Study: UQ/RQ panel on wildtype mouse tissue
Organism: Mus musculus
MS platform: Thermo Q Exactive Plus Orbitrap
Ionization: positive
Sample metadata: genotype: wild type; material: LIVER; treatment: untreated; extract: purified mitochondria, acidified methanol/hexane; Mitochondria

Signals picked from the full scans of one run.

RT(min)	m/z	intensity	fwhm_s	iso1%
1.29	689.495	2.1e4	3	70
1.29	929.775	2.0e4	79	-
1.29	787.603	1.9e4	24	-
1.29	818.576	5.4e4	70	-
1.29	832.243	2.4e4	66	-
1.29	872.719	1.8e4	14	-
1.30	752.557	1.6e4	2	-
1.31	667.478	1.9e4	3	25
1.32	601.528	1.6e4	2	-
1.34	645.467	2.6e4	2	30
1.34	752.552	1.5e4	1	-
1.35	645.968	1.6e4	3	49
1.35	852.508	1.9e4	15	-
1.36	830.518	1.7e4	30	-
1.37	623.954	1.6e4	3	-
1.38	760.221	2.2e4	216	-
1.38	623.448	2.1e4	2	-
1.38	722.507	1.6e4	9	-
1.41	780.563	1.7e4	2	-
1.41	629.546	2.9e4	25	-
1.41	672.526	4.9e4	3	-
1.41	601.432	2.1e4	2	-
1.42	820.578	1.6e4	6	-
1.42	673.529	1.9e4	3	-
1.42	837.538	1.6e4	13	-
1.43	833.244	2.0e4	214	-
1.44	872.722	2.0e4	2	-
1.44	834.605	1.6e4	3	-
1.46	872.713	1.8e4	2	-
1.48	776.552	2.1e4	7	-
1.49	822.476	1.5e4	1	-
1.49	872.725	1.8e4	2	44
1.51	752.547	1.9e4	16	-
1.51	780.563	1.6e4	1	-
1.52	720.547	4.1e4	66	-
1.53	807.500	1.5e4	3	-
1.56	822.471	2.2e4	10	-
1.56	732.526	1.7e4	4	-
1.57	774.592	1.6e4	3	-
1.57	856.530	1.5e4	14	-
